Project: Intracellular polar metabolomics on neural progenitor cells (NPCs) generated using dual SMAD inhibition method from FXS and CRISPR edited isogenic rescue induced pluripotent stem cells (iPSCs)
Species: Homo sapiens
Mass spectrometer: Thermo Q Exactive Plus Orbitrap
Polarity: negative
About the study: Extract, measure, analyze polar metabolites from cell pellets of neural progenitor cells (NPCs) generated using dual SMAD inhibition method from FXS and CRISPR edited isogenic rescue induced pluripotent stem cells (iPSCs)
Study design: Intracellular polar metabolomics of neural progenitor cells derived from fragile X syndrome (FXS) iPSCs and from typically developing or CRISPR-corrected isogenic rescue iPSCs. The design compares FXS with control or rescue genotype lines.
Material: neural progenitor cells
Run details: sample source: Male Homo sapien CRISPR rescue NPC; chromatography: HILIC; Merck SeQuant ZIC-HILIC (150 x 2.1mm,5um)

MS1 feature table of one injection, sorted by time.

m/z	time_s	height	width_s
294.994	381	1.1e5	14
194.939	382	2.6e5	44
150.030	382	1.5e5	10
117.055	382	9.1e4	13
151.025	382	9.1e4	13
200.057	384	1.9e5	11
120.019	384	1.7e5	24
187.097	384	1.4e5	27
169.050	384	1.3e5	7
176.046	384	1.2e5	17
170.081	384	1.2e5	81
213.077	384	1.2e5	30
162.041	384	1.1e5	9
199.073	384	1.1e5	11
111.044	384	9.5e4	37
91.039	384	9.3e4	7
185.046	384	8.8e4	9
134.041	385	2.6e5	9
127.050	385	2.0e5	110
152.995	387	3.5e5	14
173.056	387	1.6e5	16
99.019	390	3.6e5	13
290.037	390	1.9e5	13
149.035	390	1.0e5	9
78.958	390	9.9e4	17
370.869	390	1.5e5	64
134.035	391	9.1e5	13
129.031	391	8.9e5	9
213.089	391	3.0e5	23
116.024	391	2.3e5	19
212.094	391	2.0e5	11
139.050	391	2.0e5	44
134.071	391	1.9e5	24
156.056	391	1.7e5	14
146.054	391	1.6e5	11
165.077	391	1.6e5	16
89.013	391	1.5e5	7
174.066	391	1.5e5	19
239.105	391	1.5e5	52
178.061	391	1.4e5	21
